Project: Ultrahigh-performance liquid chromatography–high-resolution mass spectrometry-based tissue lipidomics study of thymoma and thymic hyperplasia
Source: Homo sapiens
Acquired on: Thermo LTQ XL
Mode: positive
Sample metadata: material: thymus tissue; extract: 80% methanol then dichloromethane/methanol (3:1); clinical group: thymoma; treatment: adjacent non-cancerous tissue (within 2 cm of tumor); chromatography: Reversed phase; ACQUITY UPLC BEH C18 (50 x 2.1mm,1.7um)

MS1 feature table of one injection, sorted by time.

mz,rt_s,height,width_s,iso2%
799.883,247,3.3e3,27,-
146.117,247,3.2e3,35,-
414.349,248,4.1e3,7,-
265.144,248,4.0e3,12,-
429.448,248,3.6e3,14,-
385.339,249,5.2e3,16,-
338.323,249,5.0e3,28,-
192.138,249,4.1e3,6,-
117.102,249,3.8e3,9,-
470.419,249,3.1e3,24,-
312.362,249,3.0e3,45,-
384.313,250,4.2e3,21,-
429.452,250,4.2e3,22,-
429.366,250,3.9e3,27,-
384.357,251,1.4e4,16,-
452.384,253,1.5e4,127,-
966.261,253,2.9e3,17,-
538.518,255,2.4e4,9,-
385.359,256,4.6e3,28,-
463.145,257,1.4e4,12,-
199.977,257,4.4e3,15,-
198.099,258,8.2e3,19,-
216.160,258,2.9e3,38,-
199.972,260,5.8e3,16,-
283.019,260,5.1e3,19,-
429.434,260,3.1e3,13,-
384.371,261,7.8e3,13,-
384.324,261,7.0e3,34,-
401.373,261,4.4e3,17,-
453.387,261,3.9e3,67,-
384.378,261,3.2e3,13,-
384.357,262,1.6e4,13,-
670.466,263,1.1e4,8,-
131.118,263,4.0e3,20,-
151.096,263,3.4e3,43,-
698.497,264,9.9e3,12,-
338.334,264,5.5e3,12,-
429.396,265,1.2e4,12,-
429.391,265,8.6e3,13,-
429.457,265,3.7e3,25,-
384.334,266,1.8e4,16,-
384.337,266,1.6e4,29,-
485.466,266,8.0e3,67,-
799.882,266,3.1e3,21,-
199.974,267,6.2e3,26,-
722.680,267,3.8e3,9,-
455.419,267,3.5e3,33,-
307.055,267,3.4e3,32,-
726.529,269,3.0e3,8,-
516.424,270,8.9e3,12,-
544.455,270,5.7e3,8,-
437.344,271,7.4e3,152,-
402.348,271,3.7e3,7,-
384.387,271,2.9e3,19,-
139.058,271,2.8e3,43,-
392.293,272,3.5e3,5,-
151.062,272,2.9e3,7,-
198.101,273,8.0e3,10,-
384.371,273,5.1e3,42,-
486.469,273,3.1e3,59,-
333.334,273,3.1e3,89,-
427.357,274,1.6e4,12,-
384.326,274,6.4e3,45,-
199.975,274,5.8e3,13,-
854.566,274,5.0e3,9,-
429.465,274,4.6e3,11,-
429.433,274,3.0e3,14,-
384.364,275,8.2e3,5,-
443.351,275,6.0e3,12,-
368.425,276,8.1e3,82,-
430.380,276,4.4e3,18,-
384.313,276,3.4e3,25,-
429.416,277,1.1e4,14,-
385.360,277,5.4e3,13,-
194.061,277,3.5e3,7,-
675.542,279,1.0e4,9,-
429.366,279,6.9e3,15,-
444.325,279,3.3e3,7,-
384.338,280,1.6e4,13,-
198.101,280,7.9e3,11,-
431.384,280,3.3e3,66,-
442.399,281,3.1e3,99,-
452.518,282,3.0e4,6,-
447.381,282,3.1e3,14,-
338.335,284,5.0e3,9,-
686.182,284,3.4e3,16,-
906.947,284,3.3e3,13,-
115.086,284,3.0e3,24,-
429.485,285,3.5e3,8,-
799.872,285,3.4e3,12,-
966.331,285,2.9e3,4,-
218.139,287,6.6e3,12,-
145.017,287,3.0e3,29,-
436.342,288,3.8e4,157,-
584.560,288,1.1e4,8,-
199.969,288,5.7e3,14,-
457.436,290,2.5e4,105,-
830.568,290,1.8e4,28,19
383.399,290,5.8e3,40,-
428.338,290,4.1e3,6,-
256.176,290,3.1e3,37,-
275.212,291,6.2e3,117,-
384.319,291,3.3e3,24,-
338.320,292,3.7e3,22,-
385.359,293,4.5e3,7,-
137.071,293,3.2e3,45,-
102.126,294,1.1e4,17,-
429.382,294,5.4e3,18,-
385.342,294,5.4e3,10,-
199.966,295,5.8e3,12,-
429.432,295,2.9e3,11,-
384.364,296,5.9e3,15,-
921.618,296,3.1e3,10,-
393.290,298,2.9e3,16,-
726.529,299,3.6e4,5,11
227.164,299,8.1e3,82,-
237.112,299,5.3e3,14,-
950.971,299,3.5e3,24,-
430.382,299,3.2e3,7,-
178.159,299,3.0e3,13,-
338.334,300,4.7e3,7,-
799.859,300,3.1e3,12,-
701.557,302,1.1e4,11,-
1153.718,302,4.4e3,5,-
730.537,304,2.6e4,13,13
221.060,304,9.7e3,92,-
457.399,304,7.5e3,10,-
677.693,304,5.3e3,12,-
429.365,305,6.2e3,11,-
341.998,305,3.9e3,16,-
384.383,305,3.8e3,9,-
339.329,305,3.3e3,13,-
384.336,306,2.8e4,9,-
198.098,306,1.1e4,4,-
384.328,306,8.5e3,10,-
429.392,306,7.4e3,29,-
384.935,306,6.3e3,17,-
193.974,306,5.5e3,24,-
722.684,306,5.5e3,11,-
157.134,306,4.2e3,34,-
117.138,306,3.9e3,42,-
235.181,306,3.8e3,26,-
380.316,306,3.5e3,26,-
378.989,306,3.4e3,5,-
334.112,306,3.0e3,41,-
355.368,307,2.2e4,10,-
788.521,307,1.5e4,9,-
767.686,307,1.4e4,11,-
105.042,307,1.3e4,8,-
384.367,307,9.9e3,12,-
199.969,307,8.3e3,10,-
384.321,307,7.6e3,4,-
856.583,307,7.0e3,14,-
274.018,307,6.0e3,8,-
409.017,307,5.6e3,13,-
287.074,307,5.0e3,26,-
384.386,307,4.9e3,11,-
487.039,307,3.9e3,10,-
428.384,307,3.6e3,11,-
229.675,307,3.4e3,9,-
356.940,307,3.4e3,13,-
340.357,307,3.3e3,14,-
404.313,307,3.3e3,11,-
346.906,307,2.9e3,34,-
137.071,307,2.9e3,21,-
384.356,308,3.0e4,12,12
412.378,308,2.3e4,17,-
336.326,308,1.4e4,15,-
434.323,308,1.3e4,16,-
259.966,308,9.2e3,10,-
384.324,308,8.1e3,10,-
224.957,308,6.9e3,8,-
789.668,308,6.0e3,9,-
406.916,308,5.2e3,12,-
352.321,308,4.2e3,12,-
131.118,308,4.2e3,11,-
471.414,308,4.1e3,70,-
136.062,308,3.5e3,9,-
272.938,308,3.4e3,13,-
331.340,308,3.4e3,64,-
229.199,308,3.2e3,39,-
130.122,308,2.9e3,31,-
676.679,309,3.4e4,14,-
198.100,309,1.1e4,10,-
433.366,309,1.1e4,6,-
360.323,309,9.8e3,12,-
356.316,309,8.7e3,33,-
384.372,309,8.6e3,8,-
438.346,309,8.3e3,8,-
199.965,309,8.2e3,13,-
231.971,309,8.1e3,12,-
721.680,309,6.4e3,11,-
384.312,309,6.2e3,9,-
117.102,309,4.5e3,7,-
514.367,309,4.4e3,7,-
651.566,309,4.3e3,37,-
476.408,309,4.0e3,14,-
279.094,309,4.0e3,45,-
485.359,309,3.6e3,20,-
301.126,309,3.6e3,21,-
